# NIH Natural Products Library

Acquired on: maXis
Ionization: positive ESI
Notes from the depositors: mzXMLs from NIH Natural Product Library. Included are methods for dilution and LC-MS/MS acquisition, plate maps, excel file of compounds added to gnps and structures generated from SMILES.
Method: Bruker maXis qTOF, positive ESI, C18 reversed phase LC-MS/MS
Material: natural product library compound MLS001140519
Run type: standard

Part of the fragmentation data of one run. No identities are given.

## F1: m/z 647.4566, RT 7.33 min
pic 561.4269 / 100
pic 561.3947 / 82
pic 303.9034 / 65
pic 348.7912 / 60
pic 636.3370 / 60
pic 494.8844 / 58
pic 208.8226 / 57
pic 128.9656 / 56
pic 645.4938 / 52
pic 537.4077 / 51
pic 310.6858 / 49
pic 538.4124 / 48
pic 436.4349 / 46
pic 482.2240 / 46
pic 307.3132 / 45
pic 645.4449 / 45
pic 175.0370 / 44
pic 186.1596 / 44
pic 242.9559 / 44
pic 357.1670 / 44
pic 367.1699 / 44
pic 387.0261 / 44

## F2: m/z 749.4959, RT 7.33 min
pic 749.4998 / 100
pic 710.3673 / 21
pic 284.7943 / 19
pic 322.7958 / 17
pic 240.9838 / 17
pic 248.1267 / 16
pic 414.1172 / 16
pic 537.4106 / 15
pic 112.9598 / 15
pic 283.2647 / 15
pic 463.2752 / 14
pic 709.3604 / 14
pic 383.2881 / 13
pic 584.8860 / 13
pic 639.2724 / 13
pic 695.3412 / 13
pic 703.8904 / 13
pic 712.3749 / 13
pic 242.9590 / 13
pic 581.2864 / 13
pic 747.7354 / 13
pic 709.3792 / 12

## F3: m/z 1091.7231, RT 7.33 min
pic 577.3376 / 100
pic 579.3314 / 78
pic 409.1512 / 72
pic 537.3884 / 53
pic 578.3295 / 39
pic 580.3325 / 37
pic 539.4087 / 37
pic 477.2979 / 34
pic 242.9607 / 27
pic 346.2126 / 26
pic 352.8059 / 25
pic 158.9614 / 25
pic 241.9549 / 25
pic 437.1628 / 25
pic 182.1892 / 24
pic 409.1837 / 23
pic 135.0779 / 22
pic 156.9478 / 22
pic 411.1449 / 22
pic 581.3104 / 22
pic 240.9658 / 21
pic 410.1414 / 21

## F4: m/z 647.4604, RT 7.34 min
pic 647.4693 / 100
pic 131.1559 / 13
pic 512.0323 / 13
pic 180.8752 / 13
pic 610.9011 / 12
pic 287.1300 / 12
pic 644.4307 / 11
pic 184.8862 / 11
pic 557.0012 / 11
pic 533.0687 / 10
pic 238.9613 / 10
pic 538.5232 / 10
pic 268.8449 / 9
pic 606.0506 / 9
pic 561.3781 / 8
pic 441.7230 / 8
pic 616.1019 / 8
pic 645.3557 / 8
pic 237.0974 / 8
pic 529.4126 / 8
pic 436.8342 / 7
pic 538.3893 / 7

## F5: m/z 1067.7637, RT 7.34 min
pic 553.3593 / 100
pic 537.3922 / 91
pic 538.3969 / 89
pic 554.2636 / 71
pic 553.2588 / 60
pic 553.4054 / 49
pic 554.3702 / 49
pic 557.3817 / 47
pic 555.2625 / 42
pic 551.4100 / 41
pic 539.4026 / 37
pic 540.3907 / 36
pic 553.3137 / 35
pic 490.7534 / 35
pic 311.9360 / 32
pic 516.5231 / 30
pic 313.1780 / 30
pic 606.9672 / 30
pic 262.9158 / 28
pic 510.3448 / 26
pic 938.7435 / 25
pic 155.1032 / 25

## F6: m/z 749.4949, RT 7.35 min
pic 749.4915 / 100
pic 234.8899 / 36
pic 143.0143 / 36
pic 520.3433 / 36
pic 226.9511 / 35
pic 664.4653 / 35
pic 711.3502 / 32
pic 560.1433 / 30
pic 665.3993 / 30
pic 243.9435 / 29
pic 710.3654 / 29
pic 501.3520 / 28
pic 712.3803 / 28
pic 282.2273 / 27
pic 306.9051 / 27
pic 584.3663 / 27
pic 709.4106 / 27
pic 544.3027 / 26
pic 302.8635 / 25
pic 355.9794 / 25
pic 538.3985 / 25
pic 631.4364 / 25

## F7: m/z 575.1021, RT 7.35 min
pic 240.9625 / 100
pic 573.4012 / 82
pic 241.9735 / 54
pic 572.8193 / 53
pic 158.9693 / 51
pic 409.1444 / 48
pic 117.9552 / 47
pic 133.0867 / 44
pic 184.8937 / 44
pic 131.0853 / 43
pic 222.9540 / 42
pic 573.4494 / 42
pic 410.1535 / 33
pic 573.4344 / 32
pic 292.3233 / 28
pic 572.2907 / 27
pic 200.0272 / 26
pic 399.8520 / 23
pic 415.2480 / 22
pic 442.3256 / 20
pic 531.2826 / 18

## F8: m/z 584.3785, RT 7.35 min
pic 233.0967 / 100
pic 134.0851 / 98
pic 135.0849 / 93
pic 570.3212 / 93
pic 501.3742 / 87
pic 582.4146 / 85
pic 172.8478 / 84
pic 357.2047 / 84
pic 581.6752 / 84
pic 175.0238 / 82
pic 243.9404 / 80
pic 581.3447 / 80
pic 283.2882 / 78
pic 576.4500 / 78
pic 582.3329 / 78
pic 581.3794 / 76
pic 548.8627 / 75
pic 344.2195 / 73
pic 547.8420 / 73
pic 158.9715 / 71
pic 421.2149 / 71
pic 264.1241 / 69

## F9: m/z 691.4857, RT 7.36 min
pic 311.2946 / 100
pic 606.3986 / 59
pic 688.4362 / 53
pic 577.7026 / 52
pic 128.9543 / 49
pic 296.8941 / 43
pic 334.8714 / 43
pic 385.1841 / 43
pic 184.8882 / 41
pic 288.2068 / 41
pic 659.3704 / 41
pic 537.3908 / 36
pic 489.7310 / 35
pic 367.8605 / 34
pic 465.2222 / 32
pic 538.4124 / 31
pic 635.7598 / 31
pic 688.6346 / 31
pic 346.7832 / 30
pic 158.8661 / 29
pic 689.4131 / 29
pic 376.8781 / 28

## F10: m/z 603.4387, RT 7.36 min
pic 603.4395 / 100
pic 537.3968 / 37
pic 538.4024 / 28
pic 537.2311 / 11
pic 142.9383 / 11
pic 463.0957 / 11
pic 342.2176 / 10
pic 247.0621 / 10
pic 562.3505 / 9
pic 345.1879 / 9
pic 166.9797 / 9
pic 503.5383 / 9
pic 287.1336 / 9
pic 129.9871 / 8
pic 505.3442 / 8
pic 598.0812 / 8
pic 539.4041 / 8
pic 561.3926 / 7
pic 441.0501 / 7
pic 482.5653 / 7
pic 518.3435 / 7
pic 601.4346 / 7

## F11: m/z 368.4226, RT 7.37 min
pic 368.4225 / 100
pic 116.0522 / 31
pic 105.0687 / 29
pic 109.1033 / 28
pic 194.1625 / 26
pic 344.1163 / 26
pic 184.9019 / 24
pic 167.1392 / 19
pic 259.0416 / 17
pic 133.0914 / 16
pic 324.3252 / 16
pic 316.2182 / 5

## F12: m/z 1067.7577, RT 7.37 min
pic 553.3739 / 100
pic 537.4011 / 48
pic 629.0286 / 33
pic 538.3975 / 29
pic 554.2430 / 29
pic 554.3800 / 29
pic 439.8889 / 28
pic 552.4100 / 23
pic 553.2723 / 22
pic 692.4845 / 21
pic 256.2591 / 19
pic 351.9730 / 18
pic 556.4240 / 17
pic 793.2361 / 17
pic 532.8255 / 17
pic 413.1663 / 16
pic 419.1672 / 16
pic 344.8699 / 16
pic 1016.6550 / 16
pic 556.3488 / 15
pic 244.9581 / 14
pic 533.0231 / 14

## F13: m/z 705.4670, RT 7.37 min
pic 705.4769 / 100
pic 226.9495 / 24
pic 538.3896 / 24
pic 445.2440 / 23
pic 158.9641 / 22
pic 133.0639 / 22
pic 319.2515 / 22
pic 668.8851 / 20
pic 574.3116 / 20
pic 485.2886 / 19
pic 371.1699 / 18
pic 305.3140 / 18
pic 329.1671 / 17
pic 537.3887 / 17
pic 276.1783 / 16
pic 702.4871 / 15
pic 703.5161 / 14
pic 252.8835 / 14
pic 573.4772 / 13
pic 485.7096 / 12
pic 424.3663 / 9
pic 695.2894 / 7

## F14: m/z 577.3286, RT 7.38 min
pic 240.9658 / 100
pic 184.8857 / 88
pic 575.3744 / 67
pic 575.4617 / 61
pic 222.8056 / 58
pic 226.9572 / 57
pic 168.9384 / 54
pic 170.9398 / 53
pic 510.2777 / 48
pic 574.3975 / 48
pic 575.3969 / 48
pic 242.9530 / 47
pic 551.7297 / 45
pic 181.8000 / 44
pic 240.9463 / 43
pic 298.3467 / 40
pic 430.3858 / 40
pic 132.9927 / 39
pic 204.1809 / 38
pic 501.3540 / 38
pic 105.0721 / 37
pic 209.9978 / 37

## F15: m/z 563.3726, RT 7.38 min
pic 561.3855 / 100
pic 560.4186 / 65
pic 427.0520 / 57
pic 158.9666 / 56
pic 444.2325 / 55
pic 226.8733 / 39
pic 200.8699 / 38
pic 421.2643 / 38
pic 503.2659 / 38
pic 561.3314 / 38
pic 339.1428 / 35
pic 559.4374 / 34
pic 224.9169 / 32
pic 306.2641 / 32
pic 503.4853 / 30
pic 560.5489 / 29
pic 256.9413 / 27
pic 424.2352 / 27
pic 560.3086 / 27
pic 347.7960 / 25
pic 561.2465 / 25
pic 561.2889 / 25

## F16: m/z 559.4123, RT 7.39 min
pic 559.4198 / 100
pic 111.1269 / 11
pic 265.1894 / 11
pic 394.0151 / 11
pic 330.0485 / 10
pic 184.8909 / 10
pic 287.8623 / 9
pic 271.9179 / 8
pic 447.8807 / 8
pic 281.2851 / 8
pic 491.0002 / 8
pic 555.6725 / 8
pic 333.2090 / 8
pic 512.2484 / 8
pic 236.9687 / 7
pic 266.9814 / 7
pic 552.1874 / 7
pic 557.4361 / 7
pic 399.2909 / 7
pic 267.1609 / 6
pic 133.0890 / 6
pic 383.2530 / 6

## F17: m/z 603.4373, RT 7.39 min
pic 603.4407 / 100
pic 537.3989 / 46
pic 538.4045 / 18
pic 119.0884 / 18
pic 365.1362 / 18
pic 95.0846 / 17
pic 116.9329 / 17
pic 324.2922 / 16
pic 518.3702 / 16
pic 538.5416 / 16
pic 142.0615 / 16
pic 386.1729 / 15
pic 140.9511 / 15
pic 600.8485 / 15
pic 159.0618 / 14
pic 194.9952 / 14
pic 517.3928 / 14
pic 524.3780 / 13
pic 297.8860 / 13
pic 361.2900 / 13
pic 529.7606 / 13
pic 292.1600 / 13

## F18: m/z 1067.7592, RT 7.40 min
pic 537.3994 / 100
pic 553.3660 / 56
pic 554.2792 / 37
pic 553.2599 / 30
pic 554.3773 / 28
pic 556.3655 / 22
pic 539.4449 / 21
pic 552.3750 / 21
pic 551.4102 / 20
pic 503.0914 / 20
pic 398.8257 / 19
pic 492.2226 / 19
pic 325.0991 / 18
pic 538.4446 / 18
pic 539.3976 / 18
pic 242.9404 / 18
pic 415.1668 / 18
pic 552.4126 / 18
pic 450.7579 / 17
pic 250.1750 / 16
pic 450.0145 / 16
pic 521.0108 / 16

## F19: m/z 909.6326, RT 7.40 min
pic 909.6357 / 100
pic 399.2082 / 27
pic 345.9127 / 20
pic 537.3851 / 19
pic 352.8021 / 18
pic 881.2164 / 16
pic 236.0994 / 16
pic 668.8691 / 15
pic 285.3453 / 14
pic 537.4219 / 14
pic 226.9606 / 14
pic 367.1927 / 14
pic 508.9114 / 14
pic 592.3220 / 14
pic 298.8245 / 12
pic 569.0195 / 12
pic 830.5594 / 12
pic 220.9999 / 12
pic 368.8804 / 12
pic 681.3472 / 12
pic 888.2847 / 12
pic 401.2381 / 12

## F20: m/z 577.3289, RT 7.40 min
pic 240.9646 / 100
pic 242.9529 / 97
pic 409.1492 / 69
pic 575.3994 / 67
pic 372.1751 / 56
pic 301.2204 / 54
pic 173.0781 / 52
pic 264.1823 / 52
pic 213.8715 / 45
pic 114.1305 / 42
pic 213.0195 / 42
pic 238.9028 / 42
pic 358.1606 / 42
pic 540.8580 / 42
pic 540.3675 / 39
pic 387.3315 / 36
pic 149.0558 / 34
pic 371.1506 / 32
pic 574.3970 / 32
pic 575.4373 / 32
pic 322.9567 / 31
pic 361.3581 / 30

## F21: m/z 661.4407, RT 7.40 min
pic 146.0723 / 100
pic 341.0438 / 85
pic 371.2503 / 85
pic 158.9589 / 83
pic 471.6533 / 83
pic 495.2290 / 83
pic 580.3270 / 77
pic 184.8906 / 75
pic 129.9847 / 73
pic 406.2690 / 73
pic 415.7875 / 73
pic 267.2677 / 69
pic 301.2377 / 69
pic 320.8713 / 69
pic 551.3459 / 65
pic 283.1675 / 60
pic 160.9222 / 56
pic 446.7189 / 54
pic 583.1304 / 54
pic 579.3445 / 52
pic 659.2834 / 52
pic 264.1079 / 50

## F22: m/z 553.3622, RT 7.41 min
pic 550.6239 / 100
pic 284.3039 / 48
pic 551.6407 / 41
pic 109.0990 / 40
pic 301.2144 / 39
pic 121.0687 / 38
pic 524.2774 / 34
pic 481.1578 / 34
pic 298.3497 / 31
pic 119.9609 / 30
pic 277.1643 / 29
pic 355.8064 / 29
pic 550.3273 / 29
pic 197.9774 / 28
pic 508.2782 / 27
pic 295.1816 / 26
pic 495.9827 / 25
pic 354.2726 / 24
pic 550.4020 / 22
pic 551.4108 / 22
pic 549.6878 / 21
pic 551.3422 / 17

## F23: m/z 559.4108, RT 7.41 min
pic 559.4168 / 100
pic 301.2142 / 63
pic 342.1324 / 12
pic 527.7831 / 11
pic 499.0058 / 11
pic 518.3336 / 11
pic 107.9027 / 11
pic 278.0862 / 11
pic 284.2267 / 11
pic 302.2180 / 10
pic 343.2008 / 10
pic 144.0825 / 10
pic 156.9502 / 10
pic 359.3630 / 10
pic 271.1241 / 10
pic 514.3538 / 10
pic 527.3260 / 10
pic 491.4013 / 9
pic 200.8696 / 9
pic 557.3154 / 9
pic 281.2883 / 9
pic 511.6851 / 9

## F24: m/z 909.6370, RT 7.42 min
pic 909.6438 / 100
pic 537.4005 / 75
pic 148.9366 / 29
pic 291.1741 / 29
pic 269.8638 / 27
pic 291.9353 / 26
pic 397.3364 / 26
pic 215.1014 / 23
pic 301.2018 / 23
pic 393.3356 / 23
pic 393.9872 / 22
pic 397.2253 / 22
pic 526.1658 / 21
pic 625.2396 / 21
pic 391.2429 / 20
pic 398.0786 / 20
pic 552.4631 / 20
pic 306.8909 / 20
pic 399.1992 / 20
pic 318.8421 / 19
pic 394.3467 / 19
pic 378.3087 / 19

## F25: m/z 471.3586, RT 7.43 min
pic 129.1260 / 100
pic 371.1772 / 91
pic 417.2617 / 87
pic 145.9616 / 85
pic 313.2095 / 75
pic 469.4382 / 66
pic 469.3089 / 64
pic 172.1146 / 62
pic 357.1329 / 53
pic 349.9516 / 38
pic 172.9288 / 21
pic 229.0425 / 9

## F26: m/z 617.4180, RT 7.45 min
pic 617.4247 / 100
pic 240.9610 / 39
pic 409.1479 / 38
pic 578.3309 / 30
pic 175.9545 / 29
pic 241.9581 / 28
pic 206.9745 / 26
pic 338.3257 / 26
pic 531.3468 / 26
pic 219.1663 / 25
pic 133.0844 / 23
pic 405.3429 / 23
pic 570.3165 / 23
pic 281.2885 / 22
pic 579.3494 / 22
pic 129.9892 / 21
pic 208.9808 / 21
pic 539.5028 / 21
pic 323.9304 / 20
pic 301.8564 / 20
pic 380.2354 / 20
pic 186.9453 / 19

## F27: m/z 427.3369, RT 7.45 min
pic 427.3410 / 100
pic 311.2949 / 51
pic 161.1091 / 31
pic 158.9589 / 26
pic 194.1513 / 25
pic 309.2737 / 25
pic 175.0923 / 24
pic 158.1044 / 23
pic 158.9765 / 21
pic 363.2827 / 21
pic 139.1211 / 20
pic 125.9636 / 18
pic 327.2055 / 18
pic 215.2534 / 17
pic 297.0244 / 14
pic 217.2319 / 9
pic 381.3889 / 7

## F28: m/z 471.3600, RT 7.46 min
pic 471.3639 / 100
pic 172.1149 / 22
pic 136.1162 / 16
pic 175.1107 / 16
pic 218.1245 / 14
pic 173.1200 / 14
pic 200.9374 / 14
pic 116.0543 / 13
pic 180.9957 / 13
pic 140.9274 / 12
pic 209.0728 / 12
pic 222.2176 / 12
pic 426.0445 / 12
pic 218.9336 / 12
pic 195.1342 / 11
pic 469.4730 / 11
pic 265.8055 / 11
pic 464.8358 / 11
pic 163.1491 / 11
pic 226.0554 / 11
pic 461.2768 / 10
pic 222.8500 / 10

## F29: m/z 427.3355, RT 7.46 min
pic 427.3398 / 100
pic 410.9075 / 12
pic 311.3088 / 11
pic 425.2684 / 11
pic 121.1016 / 10
pic 281.9431 / 10
pic 311.2855 / 10
pic 197.0266 / 10
pic 175.1107 / 9
pic 357.1368 / 8
pic 425.4983 / 8
pic 375.4420 / 8
pic 270.7639 / 7
pic 384.9653 / 7
pic 206.0078 / 7
pic 371.1468 / 6
pic 393.1859 / 5
pic 411.0286 / 5
pic 376.2755 / 2
pic 358.8352 / 1

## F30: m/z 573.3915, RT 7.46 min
pic 573.3964 / 100
pic 312.3051 / 23
pic 192.1431 / 22
pic 571.2198 / 20
pic 240.9653 / 19
pic 477.3326 / 18
pic 485.3320 / 17
pic 251.9567 / 17
pic 292.9361 / 17
pic 331.1812 / 17
pic 200.1257 / 15
pic 503.3056 / 15
pic 560.0349 / 15
pic 168.9451 / 15
pic 488.2961 / 15
pic 571.3340 / 15
pic 236.9288 / 14
pic 311.2929 / 14
pic 455.2184 / 13
pic 461.2896 / 13
pic 345.6906 / 13
pic 529.3575 / 13

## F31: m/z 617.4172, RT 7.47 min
pic 409.1514 / 100
pic 240.9623 / 94
pic 577.3368 / 68
pic 617.4208 / 53
pic 243.9621 / 52
pic 152.9591 / 49
pic 570.4447 / 45
pic 180.9448 / 44
pic 111.0451 / 40
pic 400.3097 / 39
pic 329.1235 / 38
pic 118.9755 / 37
pic 242.9523 / 37
pic 445.2814 / 37
pic 481.1624 / 37
pic 573.4291 / 37
pic 615.8746 / 37
pic 222.9421 / 36
pic 219.1545 / 35
pic 241.9668 / 35
pic 589.4385 / 35
pic 343.2305 / 34

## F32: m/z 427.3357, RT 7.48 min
pic 427.3414 / 100
pic 296.0068 / 10
pic 170.1893 / 7
pic 229.0700 / 7
pic 151.9910 / 6
pic 153.0183 / 6
pic 378.1894 / 6
pic 386.1733 / 6
pic 232.2256 / 6
pic 309.2844 / 6
pic 389.7957 / 6
pic 311.2933 / 5
pic 314.3770 / 5
pic 365.4256 / 5
pic 120.0876 / 5
pic 423.7762 / 4
pic 425.2730 / 3
pic 419.2610 / 3
pic 421.3092 / 2

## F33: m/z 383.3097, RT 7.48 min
pic 257.1137 / 100
pic 176.9884 / 71
pic 324.3176 / 63
pic 325.3148 / 56
pic 213.0313 / 55
pic 182.9585 / 51
pic 381.2221 / 48
pic 253.0418 / 47
pic 257.0913 / 47
pic 185.8884 / 41

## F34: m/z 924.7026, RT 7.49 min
pic 922.0065 / 100
pic 537.3947 / 89
pic 923.0111 / 36
pic 538.3928 / 32
pic 789.9858 / 27
pic 539.3942 / 15
pic 182.9746 / 15
pic 677.9749 / 11
pic 770.0026 / 10
pic 566.9730 / 9
pic 220.1754 / 9
pic 595.9658 / 9
pic 330.9679 / 9
pic 524.4560 / 9
pic 342.0556 / 9
pic 395.8230 / 9
pic 887.6036 / 9
pic 276.7971 / 8
pic 221.1732 / 8
pic 362.3125 / 8
pic 236.1485 / 8
pic 563.9807 / 8

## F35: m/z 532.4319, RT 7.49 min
pic 143.0193 / 100
pic 530.3828 / 62
pic 123.0368 / 53
pic 249.7976 / 49
pic 311.2968 / 48
pic 529.3714 / 48
pic 140.1466 / 44
pic 217.9190 / 44
pic 216.1188 / 37
pic 530.4301 / 37
pic 459.3941 / 36
pic 145.9546 / 35
pic 149.0729 / 35
pic 454.2385 / 34
pic 259.8912 / 32
pic 299.2963 / 32
pic 413.4900 / 32
pic 416.0802 / 32
pic 525.5961 / 32
pic 225.0543 / 31
pic 226.8223 / 31
pic 430.2001 / 31

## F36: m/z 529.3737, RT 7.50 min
pic 529.3741 / 100
pic 496.8349 / 29
pic 143.0145 / 24
pic 140.1476 / 23
pic 123.1150 / 22
pic 192.0192 / 20
pic 482.3774 / 19
pic 424.4115 / 18
pic 388.7001 / 17
pic 247.0903 / 17
pic 483.3614 / 17
pic 342.2618 / 16
pic 366.4155 / 16
pic 394.4660 / 16
pic 343.2751 / 15
pic 466.3565 / 15
pic 184.8884 / 14
pic 274.1017 / 14
pic 274.7975 / 14
pic 414.1257 / 14
pic 487.2856 / 13
pic 425.8396 / 11

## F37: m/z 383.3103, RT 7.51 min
pic 275.1342 / 100
pic 324.3468 / 86
pic 147.1136 / 75
pic 257.1234 / 72
pic 185.8830 / 65
pic 350.1832 / 61
pic 365.3002 / 51
pic 366.2899 / 49
pic 354.0149 / 47
pic 294.0856 / 40
pic 184.8885 / 33

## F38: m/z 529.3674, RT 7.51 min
pic 283.2651 / 100
pic 483.3943 / 78
pic 123.1163 / 69
pic 265.1411 / 69
pic 143.0129 / 68
pic 347.1766 / 68
pic 140.1407 / 66
pic 423.7354 / 66
pic 145.9331 / 60
pic 151.0772 / 57
pic 200.8559 / 56
pic 273.0846 / 56
pic 299.1484 / 51
pic 184.8926 / 50
pic 354.0598 / 50
pic 482.2770 / 47
pic 135.0041 / 46
pic 314.0737 / 44
pic 526.3860 / 44
pic 487.3253 / 41
pic 187.1774 / 40
pic 496.4714 / 40

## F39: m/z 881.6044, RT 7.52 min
pic 537.3877 / 100
pic 226.9518 / 86
pic 517.7820 / 46
pic 123.9437 / 45
pic 592.8412 / 39
pic 471.0893 / 38
pic 366.1521 / 37
pic 473.1248 / 36
pic 473.2027 / 36
pic 172.1135 / 34
pic 283.2651 / 34
pic 321.8815 / 33
pic 158.9592 / 33
pic 184.0883 / 33
pic 285.8469 / 33
pic 261.0349 / 30
pic 879.9655 / 30
pic 534.3705 / 28
pic 363.2072 / 27
pic 255.1644 / 27
pic 354.9742 / 27
pic 378.1469 / 27

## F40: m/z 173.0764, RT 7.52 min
pic 156.0811 / 100
pic 157.0927 / 98
pic 159.0947 / 98
pic 107.0735 / 72
pic 142.0688 / 70
pic 160.0925 / 70
pic 146.0990 / 66
pic 103.0547 / 56

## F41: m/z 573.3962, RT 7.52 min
pic 573.4028 / 100
pic 305.8395 / 38
pic 232.9967 / 36
pic 557.4059 / 36
pic 302.1265 / 35
pic 571.8344 / 34
pic 128.9545 / 32
pic 228.0170 / 32
pic 240.9650 / 32
pic 264.9305 / 32
pic 165.9578 / 30
pic 469.3400 / 29
pic 301.2174 / 28
pic 494.2787 / 28
pic 196.9347 / 26
pic 501.3080 / 26
pic 185.8803 / 25
pic 430.7990 / 25
pic 571.4418 / 25
pic 570.8925 / 25
pic 448.2858 / 24
pic 513.3037 / 24

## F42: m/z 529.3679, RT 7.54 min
pic 529.3613 / 100
pic 494.8584 / 45
pic 284.1165 / 42
pic 482.3644 / 37
pic 375.1495 / 35
pic 411.3278 / 34
pic 124.1232 / 30
pic 170.0076 / 30
pic 482.4518 / 30
pic 371.2316 / 29
pic 165.0641 / 29
pic 330.2623 / 29
pic 360.2206 / 29
pic 143.0169 / 27
pic 428.3281 / 27
pic 300.1233 / 26
pic 346.8021 / 24
pic 371.1703 / 24
pic 487.3384 / 16
pic 527.2813 / 13
pic 501.7938 / 12
pic 365.2736 / 12

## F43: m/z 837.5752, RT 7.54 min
pic 717.6444 / 100
pic 249.0810 / 93
pic 359.8883 / 90
pic 329.0770 / 82
pic 158.9671 / 80
pic 252.8646 / 79
pic 325.2610 / 79
pic 101.1102 / 77
pic 538.3806 / 77
pic 253.8784 / 74
pic 767.5175 / 74
pic 226.9476 / 72
pic 506.2755 / 72
pic 333.2530 / 67
pic 158.9626 / 66
pic 255.1166 / 66
pic 569.0535 / 66
pic 160.1709 / 62
pic 329.2503 / 62
pic 362.9228 / 59
pic 398.3296 / 59
pic 412.8712 / 59

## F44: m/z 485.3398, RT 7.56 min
pic 485.3466 / 100
pic 169.9634 / 22
pic 483.2608 / 22
pic 429.3336 / 21
pic 272.9496 / 19
pic 236.9260 / 18
pic 133.0823 / 16
pic 482.8277 / 16
pic 136.0513 / 16
pic 423.3871 / 16
pic 287.8828 / 15
pic 271.1638 / 15
pic 483.8122 / 14
pic 216.9100 / 13
pic 254.1733 / 13
pic 296.1506 / 12
pic 478.5166 / 7

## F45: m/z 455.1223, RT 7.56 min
pic 353.2362 / 100
pic 177.1235 / 94
pic 297.0418 / 84
pic 372.1832 / 82
pic 194.9871 / 76
pic 277.7383 / 76
pic 314.9171 / 72
pic 371.1433 / 72
pic 452.2935 / 72
pic 299.1620 / 62
pic 174.9897 / 58
pic 235.1037 / 58
pic 371.1702 / 58
pic 299.6786 / 48
pic 188.1474 / 28

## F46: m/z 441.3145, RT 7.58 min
pic 187.0597 / 100
pic 175.0239 / 88
pic 372.1715 / 86
pic 439.3254 / 86
pic 184.8964 / 82
pic 108.8809 / 78
pic 242.9716 / 71
pic 339.2417 / 71
pic 381.1754 / 71
pic 341.3197 / 67
pic 260.8610 / 59
pic 323.2252 / 59
pic 175.8833 / 57
pic 245.1948 / 55
pic 418.0879 / 37

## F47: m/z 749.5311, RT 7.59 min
pic 749.5331 / 100
pic 245.0047 / 21
pic 711.3798 / 20
pic 184.9003 / 18
pic 709.3940 / 17
pic 357.1521 / 16
pic 186.0728 / 15
pic 390.3222 / 15
pic 603.7551 / 15
pic 238.1099 / 14
pic 385.1687 / 14
pic 712.4922 / 14
pic 304.9349 / 14
pic 385.2351 / 14
pic 155.0834 / 13
pic 350.1233 / 13
pic 499.7447 / 13
pic 537.3774 / 13
pic 447.3083 / 13
pic 537.2817 / 13
pic 659.3707 / 12
pic 498.1842 / 12

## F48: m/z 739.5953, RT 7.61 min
pic 381.3016 / 100
pic 382.2996 / 28
pic 385.2339 / 19
pic 737.5126 / 11
pic 226.9479 / 6
pic 158.9639 / 6
pic 260.9957 / 5
pic 289.8375 / 5
pic 332.8528 / 5
pic 381.1516 / 5
pic 736.4307 / 5
pic 250.1150 / 5
pic 175.9597 / 5
pic 239.7463 / 4
pic 284.8881 / 4
pic 278.9898 / 4
pic 537.3780 / 4
pic 735.4589 / 4
pic 171.1016 / 4
pic 377.3493 / 4
pic 427.2653 / 4

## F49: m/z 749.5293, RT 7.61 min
pic 749.5333 / 100
pic 709.3859 / 36
pic 711.3700 / 34
pic 389.7597 / 28
pic 694.3702 / 28
pic 747.5616 / 28
pic 197.2221 / 27
pic 265.9644 / 27
pic 710.3829 / 26
pic 234.1339 / 26
pic 267.2708 / 25
pic 385.2391 / 24
pic 386.2392 / 24
pic 693.3427 / 24
pic 220.0894 / 23
pic 341.3046 / 23
pic 416.2338 / 23
pic 746.7338 / 23
pic 325.2892 / 23
pic 363.1914 / 23
pic 537.4073 / 23
pic 492.2621 / 22

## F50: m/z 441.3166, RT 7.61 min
pic 441.3214 / 100
pic 423.2472 / 83
pic 381.1788 / 57
pic 438.2363 / 53
pic 310.3174 / 49
pic 372.1749 / 49
pic 354.3738 / 48
pic 439.1581 / 43
pic 204.0811 / 39
pic 163.1465 / 37
pic 184.8773 / 28
pic 393.3238 / 27
pic 437.1542 / 27
pic 432.7904 / 23

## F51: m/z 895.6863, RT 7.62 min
pic 537.3912 / 100
pic 538.4008 / 41
pic 563.2274 / 13
pic 539.4001 / 10
pic 487.2189 / 9
pic 242.9310 / 9
pic 243.9526 / 9
pic 523.4894 / 9
pic 163.1128 / 9
pic 282.9598 / 9
pic 814.9684 / 8
pic 260.0930 / 8
pic 213.8102 / 8
pic 385.2424 / 7
pic 537.0228 / 7
pic 218.1626 / 7
pic 753.5258 / 7
pic 232.8262 / 7
pic 370.2040 / 7
pic 513.0817 / 7
pic 677.3525 / 7
pic 206.1219 / 7

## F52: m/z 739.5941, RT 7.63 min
pic 381.2967 / 100
pic 737.4951 / 88
pic 385.2325 / 65
pic 386.2333 / 52
pic 382.2971 / 35
pic 383.2171 / 34
pic 595.3763 / 34
pic 544.2272 / 32
pic 700.4280 / 31
pic 357.1399 / 28
pic 158.9575 / 25
pic 737.4021 / 24
pic 175.9594 / 24
pic 473.8853 / 24
pic 736.4952 / 23
pic 192.9381 / 22
pic 381.2015 / 22
pic 385.1754 / 22
pic 721.6945 / 22
pic 378.8039 / 21
pic 574.3386 / 21
pic 737.5438 / 21

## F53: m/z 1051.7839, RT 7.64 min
pic 537.3942 / 100
pic 538.3960 / 26
pic 539.3924 / 20
pic 388.8634 / 9
pic 460.5537 / 9
pic 396.0119 / 9
pic 537.2928 / 9
pic 371.1767 / 8
pic 470.7408 / 8
pic 301.1991 / 8
pic 226.9522 / 8
pic 158.9626 / 8
pic 191.0325 / 8
pic 259.9225 / 8
pic 538.3326 / 8
pic 978.9206 / 8
pic 268.8508 / 7
pic 360.8808 / 7
pic 444.8690 / 7
pic 507.6585 / 7
pic 456.9218 / 7
pic 624.7412 / 7

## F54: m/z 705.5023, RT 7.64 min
pic 705.5109 / 100
pic 158.9661 / 26
pic 475.1903 / 17
pic 353.2239 / 16
pic 473.2270 / 16
pic 121.0685 / 15
pic 193.0376 / 14
pic 621.4176 / 14
pic 226.9544 / 13
pic 175.9462 / 13
pic 670.8663 / 13
pic 129.9867 / 13
pic 184.8770 / 13
pic 107.9626 / 12
pic 389.1739 / 12
pic 561.4382 / 12
pic 589.7708 / 12
pic 609.4298 / 12
pic 659.5120 / 12
pic 242.8468 / 12
pic 337.2751 / 12
pic 350.8005 / 12

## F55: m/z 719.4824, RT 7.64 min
pic 719.4893 / 100
pic 359.8644 / 23
pic 406.2321 / 21
pic 619.6972 / 21
pic 660.3965 / 20
pic 357.1324 / 20
pic 346.7935 / 19
pic 391.2694 / 19
pic 148.0027 / 18
pic 265.9672 / 18
pic 317.8509 / 18
pic 243.9398 / 18
pic 497.8942 / 17
pic 337.1947 / 17
pic 265.8439 / 16
pic 329.1589 / 16
pic 512.1077 / 16
pic 716.6347 / 16
pic 446.7054 / 15
pic 473.0235 / 15
pic 633.7376 / 15
pic 670.4077 / 15

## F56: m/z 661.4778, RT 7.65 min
pic 661.4794 / 100
pic 523.3292 / 17
pic 172.1181 / 16
pic 263.2445 / 16
pic 302.2120 / 16
pic 255.0777 / 16
pic 653.1029 / 15
pic 489.3116 / 15
pic 658.6281 / 14
pic 331.1153 / 14
pic 95.0883 / 13
pic 184.8888 / 13
pic 301.1335 / 13
pic 316.7696 / 13
pic 404.0328 / 13
pic 159.0841 / 13
pic 343.3404 / 13
pic 594.5316 / 13
pic 354.2721 / 12
pic 379.2805 / 12
pic 399.7397 / 12
pic 495.2686 / 12

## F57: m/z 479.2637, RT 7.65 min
pic 479.2658 / 100
pic 472.0544 / 20
pic 140.1533 / 19
pic 188.7999 / 18
pic 181.0971 / 15
pic 405.2018 / 13
pic 155.0359 / 12
pic 288.1859 / 12
pic 476.6536 / 12
pic 132.0758 / 12
pic 371.1691 / 12
pic 293.1706 / 12
pic 302.2466 / 11
pic 302.9529 / 11
pic 476.5145 / 11
pic 477.2795 / 11
pic 182.9633 / 11
pic 302.8559 / 8
pic 402.0869 / 7

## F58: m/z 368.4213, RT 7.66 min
pic 368.4267 / 100
pic 220.8811 / 25
pic 124.9423 / 24
pic 340.2680 / 21
pic 365.2609 / 21
pic 365.8393 / 21
pic 291.0344 / 14
pic 324.3258 / 14
pic 299.1164 / 4
pic 228.0763 / 4

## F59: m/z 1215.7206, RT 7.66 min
pic 1215.7385 / 100
pic 158.9787 / 34
pic 229.0452 / 22
pic 200.8636 / 21
pic 280.7440 / 20
pic 352.7977 / 19
pic 904.9875 / 18
pic 226.9416 / 17
pic 197.9744 / 16
pic 468.8642 / 16
pic 912.6794 / 16
pic 1012.1514 / 16
pic 320.8635 / 16
pic 398.8885 / 16
pic 717.3222 / 16
pic 252.9777 / 15
pic 442.1948 / 15
pic 481.1353 / 14
pic 746.7001 / 14
pic 442.8647 / 14
pic 602.8394 / 14
pic 728.0872 / 14

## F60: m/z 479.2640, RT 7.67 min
pic 371.1565 / 100
pic 311.1386 / 85
pic 158.9640 / 83
pic 281.7060 / 75
pic 466.1758 / 73
pic 261.1922 / 71
pic 439.3295 / 70
pic 108.0787 / 68
pic 440.3188 / 59
pic 400.2024 / 58
pic 477.2978 / 54
pic 172.1186 / 53
pic 371.8759 / 51
pic 318.8354 / 46

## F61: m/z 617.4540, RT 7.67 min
pic 617.4572 / 100
pic 585.9119 / 15
pic 461.2642 / 14
pic 541.1592 / 14
pic 255.1768 / 13
pic 584.3713 / 13
pic 259.0960 / 13
pic 246.8962 / 12
pic 194.0931 / 12
pic 182.8911 / 11
pic 516.3198 / 11
pic 585.3821 / 11
pic 134.9924 / 11
pic 270.1944 / 11
pic 614.3505 / 11
pic 232.1558 / 11
pic 455.1931 / 11
pic 310.3072 / 10
pic 283.2447 / 10
pic 449.1791 / 10
pic 362.2328 / 9
pic 188.9590 / 9

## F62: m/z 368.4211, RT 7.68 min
pic 368.4241 / 100
pic 216.2299 / 14
pic 231.0048 / 12
pic 350.9058 / 11
pic 124.1674 / 10
pic 254.0907 / 10
pic 324.3533 / 10
pic 352.3875 / 10
pic 330.1571 / 8
pic 111.9425 / 7
pic 167.1983 / 7
pic 264.9626 / 7
pic 305.3104 / 6
pic 146.9228 / 4
pic 304.2472 / 3
pic 336.2606 / 2

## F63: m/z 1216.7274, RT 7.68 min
pic 1216.7443 / 100
pic 265.9614 / 64
pic 469.9348 / 41
pic 566.8096 / 40
pic 634.8972 / 37
pic 420.9455 / 37
pic 243.9467 / 35
pic 633.0330 / 33
pic 178.0544 / 32
pic 226.9619 / 31
pic 1141.3597 / 30
pic 318.1179 / 29
pic 464.8918 / 28
pic 158.9640 / 27
pic 479.2001 / 27
pic 659.2939 / 27
pic 1204.2438 / 27
pic 880.9391 / 26
pic 1114.6626 / 26
pic 1156.6129 / 26
pic 1213.9670 / 26
pic 499.7936 / 25
